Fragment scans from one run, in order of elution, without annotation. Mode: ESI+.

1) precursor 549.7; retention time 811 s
219.2 / 18
237.1 / 100
238.2 / 15
239.0 / 41
293.3 / 15
298.4 / 36
313.2 / 12
395.2 / 8
475.2 / 17
504.2 / 6
505.0 / 7
506.4 / 7
513.9 / 7
520.2 / 8
522.2 / 6
530.5 / 28
531.5 / 42
532.2 / 22
534.5 / 6
539.5 / 16
540.3 / 10
541.0 / 11

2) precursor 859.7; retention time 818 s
661.5 / 30
662.5 / 74
663.5 / 100
664.5 / 36
673.5 / 5
674.5 / 12
675.5 / 14
676.5 / 8
677.6 / 3
826.5 / 18
827.5 / 18
828.5 / 12
829.6 / 3
840.3 / 11
841.0 / 4
841.6 / 9
842.5 / 6
843.5 / 8
844.5 / 7
845.5 / 3

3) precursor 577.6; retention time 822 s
237.1 / 34
238.2 / 21
239.1 / 20
247.2 / 26
265.2 / 100
266.3 / 49
321.3 / 38
322.3 / 27
491.1 / 16
502.4 / 27
503.5 / 28
520.2 / 14
533.1 / 14
548.2 / 11
558.4 / 36
559.3 / 68
560.4 / 25
562.2 / 11
563.2 / 17
567.2 / 18
568.1 / 25
568.9 / 12

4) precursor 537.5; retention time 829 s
262.2 / 4
280.1 / 45
281.1 / 6
409.2 / 4
450.4 / 6
475.2 / 6
480.7 / 6
493.3 / 3
508.2 / 6
509.2 / 3
518.3 / 13
519.3 / 100
520.3 / 32
523.5 / 5
526.7 / 3
527.6 / 7
528.7 / 7

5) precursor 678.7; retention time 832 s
359.3 / 7
377.3 / 85
378.3 / 23
379.3 / 9
395.3 / 30
396.3 / 8
397.3 / 4
596.2 / 4
613.3 / 3
615.0 / 3
659.3 / 100
660.4 / 30
661.4 / 14
662.4 / 6
663.2 / 6
664.1 / 4
668.4 / 3

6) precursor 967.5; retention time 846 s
735.1 / 9
735.8 / 8
863.3 / 10
912.0 / 7
912.8 / 8
921.2 / 11
932.0 / 9
934.1 / 14
935.0 / 10
936.1 / 100
937.1 / 23
939.5 / 10
940.4 / 7
942.4 / 11
947.3 / 39
948.2 / 28
948.8 / 12
949.7 / 35
950.7 / 19
951.9 / 14
952.6 / 7
954.1 / 28

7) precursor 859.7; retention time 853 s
661.5 / 18
662.5 / 74
663.5 / 100
664.5 / 36
674.5 / 13
675.5 / 13
676.5 / 7
826.4 / 16
827.4 / 20
828.5 / 11
840.5 / 13
841.4 / 10
842.5 / 7
843.5 / 7
844.5 / 10
845.5 / 3

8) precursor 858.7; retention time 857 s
661.5 / 100
662.5 / 52
663.5 / 57
673.5 / 15
674.5 / 8
675.5 / 12
825.5 / 18
826.6 / 13
827.5 / 14
829.5 / 3
839.3 / 9
839.8 / 4
840.6 / 8
841.6 / 5
842.5 / 9
843.6 / 4
844.5 / 4

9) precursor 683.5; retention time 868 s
311.4 / 15
605.4 / 11
611.1 / 15
618.2 / 17
619.2 / 36
620.2 / 28
646.4 / 14
653.3 / 18
653.9 / 11
654.5 / 13
659.3 / 18
660.2 / 18
664.0 / 25
664.6 / 28
665.5 / 65
666.3 / 30
667.2 / 59
668.2 / 100
668.9 / 54
669.4 / 57
673.2 / 26
674.6 / 16

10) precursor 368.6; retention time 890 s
115.0 / 11
306.2 / 5
323.2 / 5
324.2 / 5
325.1 / 4
327.1 / 5
339.1 / 5
340.1 / 6
341.2 / 5
344.9 / 3
349.2 / 14
350.2 / 20
351.2 / 100
352.3 / 6
359.1 / 5
359.8 / 3

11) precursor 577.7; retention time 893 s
237.2 / 36
238.1 / 22
239.1 / 27
247.2 / 22
265.1 / 100
266.3 / 35
321.2 / 42
322.3 / 22
491.3 / 23
502.5 / 26
503.5 / 22
520.0 / 20
547.0 / 24
548.2 / 15
558.4 / 41
559.2 / 66
560.2 / 42
563.2 / 18
567.2 / 30
567.8 / 15
568.3 / 22
569.3 / 17

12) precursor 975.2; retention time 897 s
838.5 / 26
841.9 / 15
861.5 / 32
862.5 / 18
863.4 / 14
901.2 / 11
928.2 / 12
931.5 / 11
936.1 / 11
937.2 / 20
938.5 / 22
942.7 / 12
944.7 / 19
945.9 / 18
950.6 / 11
954.4 / 17
955.4 / 47
956.5 / 100
957.7 / 49
958.6 / 23
960.4 / 13
961.3 / 13

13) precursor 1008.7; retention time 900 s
879.5 / 7
895.5 / 16
896.6 / 7
947.5 / 6
961.6 / 6
962.3 / 5
965.5 / 5
971.6 / 7
972.6 / 9
973.6 / 5
978.5 / 11
979.5 / 7
984.2 / 5
985.2 / 7
987.7 / 7
988.5 / 10
989.1 / 16
989.7 / 18
990.5 / 100
991.5 / 47
992.8 / 8
993.8 / 7

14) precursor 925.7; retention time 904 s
729.6 / 18
861.0 / 15
863.7 / 17
877.8 / 14
878.9 / 27
879.7 / 13
888.7 / 17
892.2 / 13
893.7 / 23
894.5 / 13
897.3 / 18
898.0 / 15
898.9 / 18
901.2 / 30
902.3 / 32
903.1 / 18
905.8 / 69
906.5 / 54
907.3 / 100
908.5 / 60
910.5 / 34
912.9 / 13

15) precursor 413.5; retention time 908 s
284.1 / 5
301.1 / 22
302.2 / 3
377.3 / 3
385.1 / 8
394.2 / 9
395.2 / 100
396.3 / 21
403.3 / 3
404.1 / 4

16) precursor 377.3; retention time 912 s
115.0 / 43
115.9 / 6
263.2 / 10
280.2 / 4
306.2 / 4
321.1 / 3
332.3 / 25
333.2 / 4
335.3 / 17
336.2 / 6
348.2 / 3
349.1 / 5
350.3 / 12
354.8 / 3
358.1 / 11
359.2 / 100
360.1 / 25
367.2 / 9
367.8 / 5
368.6 / 7
372.4 / 5

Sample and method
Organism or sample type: Pseudomonas synxantha
Instrument: LTQ FT
Material: microbial culture
Method: flow-probe liquid microjunction sampling, LTQ FT, MS1
Data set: 40 Microbial Strains Worldwide Real-Time Metabolomics Using Flow-Probe Raw Thermo Files
